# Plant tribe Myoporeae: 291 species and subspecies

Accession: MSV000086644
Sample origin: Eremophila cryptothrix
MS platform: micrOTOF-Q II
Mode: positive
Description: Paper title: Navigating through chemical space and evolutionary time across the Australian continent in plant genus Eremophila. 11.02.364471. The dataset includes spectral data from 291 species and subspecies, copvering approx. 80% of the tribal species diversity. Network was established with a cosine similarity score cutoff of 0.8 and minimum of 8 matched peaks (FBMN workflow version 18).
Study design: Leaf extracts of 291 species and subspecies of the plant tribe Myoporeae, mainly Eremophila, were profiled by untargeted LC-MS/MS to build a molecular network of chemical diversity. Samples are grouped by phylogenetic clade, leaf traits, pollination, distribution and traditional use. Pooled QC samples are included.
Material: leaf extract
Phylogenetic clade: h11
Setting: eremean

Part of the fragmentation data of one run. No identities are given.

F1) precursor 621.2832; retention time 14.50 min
81.068 / 3%, 107.084 / 3%, 121.098 / 4%,
133.099 / 3%, 147.112 / 5%, 163.142 / 3%,
265.213 / 3%, 271.058 / 3%, 274.225 / 2%,
283.060 / 24%, 284.060 / 11%, 285.074 / 100%,
286.080 / 15%, 287.079 / 3%, 301.209 / 5%,
303.219 / 3%, 319.220 / 3%, 585.286 / 4%,
587.457 / 3%, 603.287 / 23%, 604.310 / 6%,
605.316 / 5%

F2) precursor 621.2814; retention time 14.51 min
81.069 / 4%, 119.083 / 4%, 136.125 / 2%,
221.153 / 3%, 256.253 / 2%, 271.058 / 5%,
283.061 / 25%, 283.198 / 4%, 284.065 / 10%,
285.074 / 100%, 285.208 / 2%, 286.077 / 13%,
291.232 / 2%, 301.212 / 7%, 303.240 / 3%,
319.211 / 2%, 569.273 / 2%, 603.296 / 25%,
603.427 / 3%, 604.288 / 10%, 605.309 / 2%,
619.397 / 2%

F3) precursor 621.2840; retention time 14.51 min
81.070 / 3%, 93.067 / 3%, 123.122 / 3%,
221.151 / 3%, 223.148 / 3%, 227.195 / 3%,
231.168 / 2%, 271.064 / 3%, 273.219 / 2%,
283.054 / 18%, 283.202 / 3%, 284.064 / 9%,
285.073 / 100%, 285.217 / 3%, 286.076 / 19%,
301.214 / 5%, 301.252 / 3%, 585.283 / 2%,
587.460 / 3%, 603.304 / 23%, 604.284 / 16%,
605.296 / 2%

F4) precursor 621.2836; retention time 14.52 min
81.072 / 3%, 133.097 / 3%, 193.139 / 2%,
207.212 / 2%, 265.187 / 3%, 271.066 / 3%,
283.057 / 15%, 283.212 / 2%, 284.061 / 10%,
285.074 / 100%, 286.073 / 17%, 287.085 / 3%,
301.208 / 8%, 319.223 / 2%, 427.746 / 3%,
585.270 / 4%, 585.479 / 3%, 586.291 / 3%,
602.435 / 2%, 603.295 / 32%, 604.288 / 11%,
605.279 / 3%

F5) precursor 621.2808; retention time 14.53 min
81.072 / 4%, 175.113 / 2%, 179.104 / 2%,
189.123 / 3%, 255.214 / 2%, 271.057 / 6%,
271.115 / 2%, 273.211 / 4%, 283.060 / 21%,
283.209 / 2%, 284.063 / 6%, 285.074 / 100%,
286.080 / 15%, 286.156 / 2%, 301.218 / 7%,
302.218 / 3%, 303.260 / 2%, 319.225 / 4%,
585.288 / 5%, 603.291 / 25%, 604.290 / 14%,
605.289 / 3%

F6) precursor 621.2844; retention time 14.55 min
81.073 / 3%, 93.067 / 2%, 137.132 / 2%,
159.114 / 2%, 255.205 / 2%, 271.056 / 4%,
283.062 / 20%, 283.198 / 2%, 284.064 / 8%,
284.187 / 2%, 285.075 / 100%, 286.074 / 22%,
286.161 / 2%, 287.081 / 4%, 301.216 / 5%,
302.219 / 3%, 303.277 / 3%, 585.268 / 2%,
586.291 / 3%, 603.289 / 32%, 604.298 / 10%,
605.301 / 3%

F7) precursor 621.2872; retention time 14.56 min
79.059 / 3%, 81.070 / 4%, 95.089 / 2%,
163.072 / 3%, 255.204 / 4%, 271.054 / 8%,
273.229 / 3%, 283.059 / 29%, 283.213 / 2%,
284.063 / 13%, 284.219 / 2%, 285.076 / 100%,
286.080 / 20%, 287.087 / 4%, 301.206 / 5%,
301.259 / 4%, 319.221 / 3%, 585.269 / 4%,
603.288 / 28%, 604.291 / 14%, 604.356 / 4%,
605.288 / 4%

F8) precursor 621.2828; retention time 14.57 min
81.069 / 4%, 121.098 / 2%, 127.030 / 2%,
141.074 / 2%, 147.110 / 2%, 148.109 / 2%,
232.021 / 2%, 271.056 / 7%, 283.059 / 25%,
283.204 / 2%, 284.065 / 8%, 285.074 / 100%,
286.075 / 14%, 287.085 / 2%, 301.236 / 6%,
319.240 / 2%, 319.304 / 2%, 585.276 / 4%,
586.277 / 3%, 603.285 / 31%, 604.298 / 14%,
605.339 / 5%

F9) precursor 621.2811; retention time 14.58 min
81.072 / 3%, 93.068 / 3%, 95.084 / 3%,
107.086 / 3%, 160.113 / 3%, 213.169 / 3%,
271.052 / 10%, 273.217 / 2%, 283.058 / 20%,
284.060 / 11%, 284.210 / 3%, 285.073 / 100%,
286.074 / 27%, 287.074 / 3%, 301.209 / 7%,
302.246 / 3%, 319.228 / 3%, 406.328 / 2%,
585.292 / 4%, 603.295 / 34%, 604.296 / 12%,
605.288 / 3%

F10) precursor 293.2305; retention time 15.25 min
67.053 / 22%, 69.069 / 26%, 70.071 / 13%,
79.052 / 14%, 81.068 / 50%, 83.086 / 36%,
93.070 / 26%, 95.084 / 100%, 97.103 / 12%,
105.068 / 16%, 107.086 / 41%, 109.100 / 67%,
121.101 / 49%, 123.116 / 28%, 131.082 / 18%,
133.097 / 13%, 135.117 / 16%, 137.128 / 14%,
149.132 / 25%, 163.146 / 14%, 187.140 / 13%,
273.220 / 19%

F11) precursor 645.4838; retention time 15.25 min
81.068 / 3%, 95.086 / 5%, 109.100 / 9%,
111.117 / 3%, 123.115 / 5%, 137.130 / 4%,
141.091 / 9%, 151.148 / 3%, 163.147 / 4%,
165.161 / 6%, 181.122 / 4%, 195.139 / 4%,
205.154 / 3%, 209.150 / 4%, 221.151 / 4%,
249.182 / 3%, 259.241 / 7%, 269.220 / 3%,
287.235 / 16%, 288.238 / 3%, 305.244 / 100%,
306.250 / 25%

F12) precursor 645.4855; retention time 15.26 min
95.085 / 7%, 109.101 / 8%, 111.115 / 2%,
123.118 / 5%, 137.133 / 3%, 141.091 / 9%,
149.130 / 2%, 151.150 / 3%, 165.161 / 7%,
181.120 / 4%, 195.138 / 4%, 209.153 / 3%,
223.169 / 3%, 231.171 / 3%, 235.169 / 2%,
249.181 / 3%, 259.245 / 6%, 269.225 / 4%,
287.236 / 12%, 288.241 / 4%, 305.246 / 100%,
306.249 / 18%

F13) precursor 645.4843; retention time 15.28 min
81.069 / 3%, 83.083 / 3%, 95.084 / 6%,
109.101 / 8%, 123.115 / 6%, 137.129 / 4%,
141.091 / 8%, 151.147 / 4%, 165.163 / 4%,
169.121 / 4%, 195.138 / 3%, 205.156 / 3%,
209.152 / 3%, 235.167 / 2%, 249.185 / 3%,
259.240 / 6%, 269.224 / 5%, 287.235 / 13%,
288.236 / 4%, 305.246 / 100%, 306.251 / 23%,
307.255 / 3%

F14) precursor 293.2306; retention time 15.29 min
67.054 / 19%, 69.069 / 38%, 79.054 / 11%,
81.069 / 54%, 83.085 / 32%, 93.070 / 27%,
95.085 / 100%, 97.101 / 15%, 107.084 / 40%,
109.101 / 58%, 119.083 / 10%, 121.100 / 42%,
123.117 / 17%, 133.100 / 10%, 135.115 / 33%,
145.100 / 11%, 147.116 / 9%, 149.131 / 20%,
163.145 / 11%, 177.159 / 11%, 187.144 / 9%,
247.243 / 9%

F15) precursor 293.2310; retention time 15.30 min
67.055 / 17%, 69.069 / 38%, 79.052 / 17%,
81.069 / 57%, 83.085 / 29%, 91.052 / 13%,
93.071 / 42%, 95.085 / 100%, 96.088 / 10%,
97.100 / 21%, 107.084 / 54%, 109.062 / 10%,
109.099 / 66%, 110.103 / 10%, 121.100 / 33%,
123.115 / 28%, 135.117 / 29%, 137.131 / 11%,
149.131 / 23%, 163.144 / 12%, 201.156 / 10%,
275.233 / 10%

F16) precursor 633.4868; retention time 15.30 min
81.070 / 4%, 95.084 / 8%, 97.100 / 4%,
109.101 / 9%, 111.115 / 4%, 123.115 / 7%,
141.090 / 9%, 151.146 / 7%, 155.109 / 5%,
163.147 / 4%, 195.135 / 5%, 209.149 / 5%,
235.168 / 5%, 259.248 / 8%, 269.225 / 5%,
275.237 / 29%, 276.238 / 6%, 287.234 / 13%,
293.246 / 80%, 294.248 / 15%, 305.246 / 100%,
306.253 / 17%

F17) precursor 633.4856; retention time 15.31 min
95.084 / 8%, 109.101 / 13%, 111.119 / 4%,
123.115 / 6%, 137.132 / 6%, 141.090 / 12%,
149.128 / 4%, 151.149 / 5%, 165.161 / 6%,
177.127 / 5%, 203.173 / 4%, 209.160 / 5%,
249.181 / 4%, 259.238 / 9%, 275.235 / 33%,
276.241 / 6%, 287.235 / 14%, 288.230 / 4%,
293.245 / 79%, 294.244 / 18%, 305.246 / 100%,
306.250 / 21%

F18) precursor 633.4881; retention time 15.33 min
83.084 / 7%, 95.081 / 12%, 97.101 / 5%,
109.098 / 10%, 111.111 / 5%, 123.114 / 7%,
141.092 / 11%, 151.147 / 6%, 165.161 / 14%,
181.126 / 5%, 223.165 / 5%, 237.175 / 4%,
247.242 / 6%, 259.241 / 9%, 269.221 / 5%,
275.236 / 34%, 276.241 / 9%, 287.233 / 15%,
293.247 / 80%, 294.249 / 20%, 305.246 / 100%,
306.248 / 31%

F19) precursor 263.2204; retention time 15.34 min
67.054 / 29%, 69.070 / 21%, 79.051 / 23%,
81.069 / 61%, 83.084 / 20%, 91.059 / 12%,
93.068 / 30%, 95.084 / 100%, 97.099 / 9%,
105.068 / 22%, 107.085 / 34%, 108.086 / 12%,
109.101 / 30%, 119.082 / 22%, 121.099 / 19%,
123.115 / 21%, 133.104 / 11%, 135.117 / 15%,
149.132 / 32%, 161.134 / 16%, 163.153 / 15%,
175.144 / 9%

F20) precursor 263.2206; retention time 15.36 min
67.055 / 24%, 69.069 / 37%, 79.054 / 26%,
81.069 / 72%, 83.086 / 34%, 91.058 / 11%,
93.070 / 49%, 95.086 / 100%, 96.090 / 10%,
105.072 / 24%, 107.083 / 83%, 109.101 / 50%,
119.083 / 27%, 121.100 / 27%, 123.114 / 23%,
133.096 / 12%, 135.115 / 42%, 147.114 / 12%,
149.132 / 36%, 161.129 / 13%, 163.145 / 12%,
175.145 / 13%

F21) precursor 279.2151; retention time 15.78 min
65.038 / 5%, 67.053 / 74%, 68.058 / 7%,
79.054 / 13%, 81.069 / 79%, 83.083 / 8%,
93.069 / 9%, 95.085 / 100%, 96.085 / 5%,
105.076 / 9%, 107.088 / 5%, 109.101 / 24%,
110.108 / 7%, 121.094 / 5%, 123.126 / 5%,
135.116 / 8%, 145.101 / 5%, 159.200 / 5%,
163.141 / 7%, 200.115 / 6%

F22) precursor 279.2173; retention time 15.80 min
65.041 / 7%, 67.054 / 76%, 69.066 / 11%,
79.052 / 33%, 81.070 / 93%, 82.077 / 7%,
83.082 / 11%, 91.056 / 6%, 93.072 / 17%,
95.085 / 100%, 96.088 / 6%, 97.098 / 6%,
99.091 / 6%, 105.035 / 7%, 107.083 / 11%,
109.101 / 20%, 121.098 / 8%, 123.118 / 8%,
127.082 / 6%, 133.100 / 14%, 135.125 / 10%,
149.133 / 8%

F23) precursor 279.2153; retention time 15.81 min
67.053 / 80%, 68.056 / 8%, 79.054 / 9%,
81.069 / 85%, 91.051 / 7%, 93.074 / 18%,
95.085 / 100%, 107.082 / 16%, 109.100 / 27%,
111.114 / 6%, 119.081 / 6%, 121.061 / 6%,
121.096 / 7%, 123.121 / 13%, 131.085 / 9%,
133.099 / 6%, 135.124 / 7%, 145.102 / 9%,
149.093 / 7%, 149.133 / 9%, 163.141 / 9%,
173.143 / 7%

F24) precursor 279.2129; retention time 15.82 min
67.053 / 58%, 68.059 / 6%, 69.069 / 6%,
79.053 / 10%, 81.069 / 86%, 82.073 / 6%,
83.083 / 6%, 93.069 / 28%, 95.084 / 100%,
96.086 / 12%, 107.090 / 8%, 109.060 / 6%,
109.099 / 21%, 117.071 / 7%, 119.087 / 8%,
123.116 / 19%, 124.110 / 5%, 137.126 / 5%,
175.149 / 8%, 217.115 / 5%

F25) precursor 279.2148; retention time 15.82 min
67.054 / 75%, 68.055 / 10%, 69.071 / 6%,
81.069 / 99%, 82.073 / 11%, 93.069 / 14%,
95.084 / 100%, 96.090 / 9%, 97.030 / 8%,
101.073 / 7%, 105.072 / 6%, 107.080 / 6%,
109.061 / 7%, 109.102 / 28%, 123.115 / 25%,
131.083 / 7%, 135.120 / 6%, 137.135 / 8%,
163.114 / 6%, 163.146 / 7%, 167.139 / 8%,
173.136 / 6%

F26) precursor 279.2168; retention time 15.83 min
67.053 / 77%, 68.054 / 6%, 79.051 / 8%,
81.069 / 100%, 82.075 / 10%, 83.085 / 8%,
91.061 / 6%, 93.069 / 8%, 95.085 / 68%,
97.064 / 5%, 101.016 / 5%, 105.068 / 6%,
107.085 / 6%, 108.093 / 5%, 109.104 / 20%,
111.038 / 5%, 119.084 / 5%, 121.099 / 15%,
123.120 / 11%, 147.081 / 6%, 159.115 / 7%,
199.113 / 7%

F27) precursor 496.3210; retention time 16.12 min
86.096 / 9%, 104.107 / 61%, 184.070 / 100%,
185.073 / 10%, 191.093 / 7%, 199.042 / 7%,
258.159 / 6%, 313.259 / 7%, 419.270 / 5%,
435.839 / 6%, 478.326 / 8%

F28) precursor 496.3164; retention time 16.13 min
86.097 / 10%, 104.106 / 48%, 105.109 / 5%,
184.073 / 100%, 478.329 / 8%

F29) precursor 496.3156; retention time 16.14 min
104.106 / 61%, 105.108 / 5%, 184.072 / 100%,
185.076 / 5%, 313.280 / 7%, 478.341 / 11%

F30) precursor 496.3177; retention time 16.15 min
86.096 / 7%, 104.107 / 61%, 105.109 / 5%,
109.117 / 4%, 184.073 / 100%, 185.073 / 7%,
313.380 / 5%, 478.353 / 6%, 479.335 / 5%

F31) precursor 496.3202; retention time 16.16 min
85.102 / 4%, 86.096 / 6%, 95.944 / 4%,
104.107 / 93%, 105.108 / 9%, 184.072 / 100%,
185.077 / 4%, 215.177 / 4%, 234.027 / 4%,
259.121 / 4%, 274.195 / 4%, 478.316 / 6%,
478.405 / 5%

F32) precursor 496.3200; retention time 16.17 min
86.097 / 9%, 104.107 / 78%, 105.110 / 5%,
184.072 / 100%, 187.176 / 4%, 245.180 / 5%,
478.320 / 8%, 478.417 / 5%

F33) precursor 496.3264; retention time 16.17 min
104.106 / 60%, 105.116 / 4%, 149.151 / 6%,
184.073 / 100%, 185.073 / 4%, 193.107 / 3%,
258.115 / 4%, 313.290 / 3%, 478.338 / 6%,
496.332 / 46%

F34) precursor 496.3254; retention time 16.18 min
71.072 / 3%, 86.096 / 8%, 104.107 / 72%,
184.072 / 100%, 236.154 / 3%, 258.107 / 5%,
313.268 / 3%, 478.322 / 10%

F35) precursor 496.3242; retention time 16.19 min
71.054 / 5%, 86.097 / 7%, 104.106 / 90%,
124.999 / 7%, 184.074 / 100%, 185.077 / 8%,
213.163 / 4%, 313.270 / 5%, 335.258 / 5%,
478.327 / 9%, 479.334 / 11%

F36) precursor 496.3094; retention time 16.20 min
104.106 / 63%, 127.129 / 4%, 155.107 / 3%,
184.073 / 100%, 185.080 / 4%, 186.102 / 3%,
281.189 / 4%, 478.335 / 7%, 480.368 / 4%,
480.417 / 4%

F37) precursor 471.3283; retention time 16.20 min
107.095 / 45%, 129.081 / 49%, 135.119 / 62%,
137.128 / 54%, 197.203 / 47%, 199.148 / 47%,
203.168 / 41%, 227.032 / 41%, 227.180 / 45%,
235.168 / 100%, 243.163 / 46%, 291.184 / 45%,
425.339 / 89%, 426.422 / 45%, 435.308 / 45%,
436.321 / 45%

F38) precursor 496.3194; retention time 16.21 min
86.098 / 9%, 104.105 / 79%, 105.107 / 7%,
106.119 / 4%, 184.071 / 100%, 258.103 / 8%,
463.418 / 4%, 478.322 / 5%, 480.353 / 8%

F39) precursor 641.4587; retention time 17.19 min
133.099 / 5%, 137.097 / 8%, 197.115 / 6%,
201.165 / 12%, 207.151 / 6%, 247.160 / 6%,
257.221 / 6%, 267.210 / 6%, 285.220 / 17%,
286.223 / 9%, 301.217 / 6%, 303.232 / 100%,
304.243 / 35%, 319.223 / 5%, 321.238 / 39%,
322.239 / 7%, 322.284 / 10%, 605.471 / 10%,
627.427 / 5%

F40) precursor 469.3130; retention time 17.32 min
109.097 / 84%, 119.082 / 40%, 121.100 / 44%,
161.138 / 50%, 175.145 / 68%, 177.165 / 93%,
185.129 / 40%, 187.147 / 82%, 189.164 / 100%,
190.169 / 41%, 201.158 / 69%, 205.152 / 60%,
219.176 / 51%, 233.153 / 99%, 353.376 / 42%,
407.342 / 45%, 423.333 / 70%, 424.337 / 57%,
425.344 / 80%, 435.322 / 44%, 451.351 / 51%,
453.336 / 87%

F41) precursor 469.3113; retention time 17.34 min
83.083 / 18%, 95.089 / 25%, 119.088 / 19%,
177.204 / 19%, 185.131 / 20%, 187.149 / 18%,
189.165 / 100%, 191.143 / 22%, 191.180 / 22%,
199.143 / 19%, 205.159 / 77%, 207.174 / 30%,
217.160 / 67%, 218.157 / 21%, 233.152 / 52%,
233.206 / 29%, 235.170 / 34%, 365.292 / 24%,
405.326 / 22%, 423.321 / 91%, 424.339 / 37%,
425.329 / 35%

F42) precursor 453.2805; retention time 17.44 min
81.069 / 20%, 95.084 / 29%, 103.052 / 18%,
109.101 / 30%, 121.101 / 17%, 123.117 / 20%,
131.048 / 100%, 131.083 / 14%, 133.104 / 11%,
147.114 / 12%, 149.059 / 16%, 149.130 / 16%,
159.112 / 14%, 161.132 / 15%, 163.143 / 23%,
177.160 / 11%, 189.165 / 14%, 259.233 / 16%,
269.225 / 21%, 287.235 / 33%, 288.243 / 12%,
305.246 / 26%

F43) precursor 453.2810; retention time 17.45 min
81.071 / 13%, 93.067 / 13%, 95.085 / 46%,
103.055 / 9%, 107.086 / 21%, 109.100 / 39%,
121.100 / 24%, 123.118 / 18%, 131.048 / 100%,
132.054 / 12%, 135.117 / 11%, 137.089 / 12%,
149.131 / 24%, 161.131 / 10%, 163.153 / 12%,
175.147 / 12%, 187.143 / 10%, 259.236 / 18%,
269.225 / 33%, 270.231 / 10%, 287.239 / 34%,
305.239 / 36%

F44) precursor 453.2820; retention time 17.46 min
81.070 / 24%, 95.084 / 29%, 103.054 / 12%,
107.086 / 13%, 109.099 / 29%, 121.101 / 14%,
131.047 / 100%, 135.115 / 16%, 147.113 / 10%,
149.061 / 16%, 149.129 / 22%, 161.129 / 11%,
163.148 / 11%, 175.145 / 14%, 199.145 / 13%,
213.157 / 11%, 219.172 / 10%, 269.226 / 28%,
270.226 / 15%, 287.234 / 39%, 288.241 / 12%,
305.244 / 30%

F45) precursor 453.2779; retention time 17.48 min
81.070 / 23%, 95.084 / 24%, 103.053 / 20%,
109.100 / 24%, 119.085 / 12%, 121.097 / 16%,
123.122 / 13%, 131.048 / 100%, 137.135 / 12%,
147.115 / 11%, 149.056 / 14%, 149.090 / 10%,
149.131 / 19%, 161.131 / 11%, 163.149 / 14%,
175.145 / 10%, 199.152 / 11%, 259.237 / 17%,
269.226 / 24%, 287.231 / 32%, 288.234 / 12%,
305.246 / 33%

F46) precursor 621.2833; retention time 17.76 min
163.152 / 6%, 175.143 / 5%, 255.197 / 5%,
282.035 / 6%, 285.073 / 100%, 286.084 / 17%,
301.222 / 18%, 540.458 / 9%, 585.268 / 5%,
603.295 / 23%, 604.319 / 18%

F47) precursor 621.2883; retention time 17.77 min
95.083 / 7%, 255.211 / 5%, 285.075 / 100%,
286.070 / 13%, 287.076 / 7%, 301.219 / 23%,
301.277 / 7%, 319.227 / 6%, 320.213 / 6%,
402.053 / 7%, 561.909 / 7%, 568.440 / 6%,
603.286 / 16%, 604.300 / 15%, 604.563 / 6%

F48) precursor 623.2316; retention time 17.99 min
71.051 / 24%, 271.044 / 26%, 285.069 / 100%,
286.076 / 28%, 301.213 / 34%, 319.219 / 24%,
545.197 / 32%, 603.298 / 29%, 603.404 / 33%,
605.226 / 60%, 605.389 / 33%

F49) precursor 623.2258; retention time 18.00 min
285.075 / 44%, 286.083 / 51%, 301.217 / 29%,
545.205 / 60%, 563.243 / 29%, 605.232 / 100%

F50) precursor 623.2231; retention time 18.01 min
139.111 / 35%, 255.210 / 32%, 271.054 / 36%,
285.070 / 62%, 286.077 / 38%, 291.225 / 35%,
490.167 / 32%, 531.225 / 36%, 545.199 / 32%,
563.256 / 49%, 563.369 / 36%, 577.201 / 32%,
604.339 / 42%, 605.244 / 100%, 606.285 / 34%

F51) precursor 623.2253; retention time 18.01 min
133.100 / 29%, 163.038 / 23%, 285.076 / 25%,
286.080 / 41%, 303.224 / 24%, 545.230 / 28%,
605.242 / 100%, 606.251 / 42%

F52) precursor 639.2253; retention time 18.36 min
476.252 / 48%, 481.126 / 52%, 518.188 / 50%,
535.256 / 100%, 553.267 / 78%, 579.212 / 55%,
580.238 / 50%, 612.488 / 56%, 621.249 / 59%

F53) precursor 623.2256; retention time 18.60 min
127.034 / 19%, 135.111 / 17%, 301.210 / 13%,
301.246 / 17%, 305.213 / 14%, 305.291 / 13%,
545.188 / 20%, 546.217 / 23%, 605.242 / 100%,
605.338 / 35%, 606.227 / 68%, 616.405 / 14%

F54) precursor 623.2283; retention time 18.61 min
203.159 / 12%, 227.177 / 13%, 288.221 / 14%,
303.225 / 11%, 303.263 / 15%, 313.152 / 13%,
545.197 / 19%, 564.287 / 12%, 569.632 / 12%,
574.213 / 13%, 605.240 / 100%, 606.233 / 50%

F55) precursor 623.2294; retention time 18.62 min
109.102 / 16%, 150.133 / 13%, 177.193 / 11%,
269.222 / 16%, 287.260 / 14%, 303.227 / 13%,
320.266 / 12%, 365.208 / 13%, 448.176 / 13%,
545.192 / 45%, 545.252 / 15%, 546.199 / 11%,
572.253 / 13%, 573.204 / 20%, 574.294 / 12%,
605.237 / 100%, 606.233 / 61%, 606.300 / 32%,
607.228 / 12%

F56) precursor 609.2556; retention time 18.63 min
301.078 / 100%

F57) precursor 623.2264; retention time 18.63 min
163.103 / 7%, 249.179 / 6%, 285.243 / 8%,
303.217 / 7%, 499.233 / 6%, 545.208 / 16%,
546.200 / 10%, 547.240 / 6%, 563.215 / 8%,
573.217 / 8%, 605.243 / 100%, 605.566 / 8%,
606.238 / 38%, 607.237 / 12%

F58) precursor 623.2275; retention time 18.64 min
110.124 / 6%, 263.244 / 6%, 285.336 / 6%,
303.233 / 12%, 492.257 / 7%, 499.199 / 9%,
536.433 / 6%, 545.213 / 18%, 546.223 / 13%,
562.242 / 7%, 573.213 / 7%, 605.239 / 100%,
605.444 / 12%, 606.239 / 48%, 607.224 / 9%,
607.349 / 8%, 607.458 / 7%, 608.466 / 6%

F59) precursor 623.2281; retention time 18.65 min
109.103 / 10%, 149.129 / 8%, 159.114 / 9%,
285.221 / 8%, 303.227 / 19%, 305.249 / 11%,
545.217 / 40%, 546.232 / 12%, 563.231 / 9%,
564.214 / 8%, 573.219 / 17%, 595.265 / 10%,
605.230 / 100%, 606.244 / 50%, 607.227 / 17%

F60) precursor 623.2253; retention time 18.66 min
189.136 / 7%, 275.217 / 7%, 275.281 / 6%,
285.219 / 9%, 287.269 / 6%, 303.229 / 13%,
545.223 / 18%, 545.332 / 12%, 546.224 / 9%,
555.863 / 6%, 573.241 / 8%, 574.204 / 6%,
602.962 / 6%, 605.239 / 100%, 606.237 / 39%,
607.249 / 13%, 607.487 / 8%

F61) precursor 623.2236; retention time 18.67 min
83.083 / 10%, 149.153 / 6%, 163.150 / 9%,
163.178 / 9%, 203.141 / 7%, 257.225 / 11%,
285.217 / 8%, 303.223 / 15%, 305.244 / 7%,
513.478 / 8%, 530.216 / 8%, 545.208 / 19%,
545.312 / 9%, 563.235 / 11%, 573.206 / 10%,
605.228 / 100%, 605.392 / 8%, 605.516 / 10%,
606.233 / 30%, 606.314 / 11%, 607.225 / 9%,
607.370 / 9%

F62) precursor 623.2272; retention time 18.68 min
80.062 / 9%, 177.084 / 8%, 257.238 / 11%,
285.220 / 12%, 303.228 / 13%, 305.254 / 18%,
527.210 / 8%, 545.215 / 19%, 546.229 / 9%,
559.360 / 8%, 573.212 / 15%, 574.218 / 9%,
605.229 / 100%, 606.245 / 48%, 606.453 / 9%,
607.183 / 8%, 607.230 / 13%, 607.471 / 12%,
621.171 / 7%

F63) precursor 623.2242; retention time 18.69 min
127.080 / 11%, 149.137 / 8%, 187.144 / 9%,
303.248 / 19%, 305.232 / 16%, 493.280 / 8%,
501.169 / 8%, 545.208 / 16%, 564.248 / 8%,
573.208 / 16%, 605.021 / 7%, 605.245 / 100%,
606.237 / 45%, 607.219 / 12%
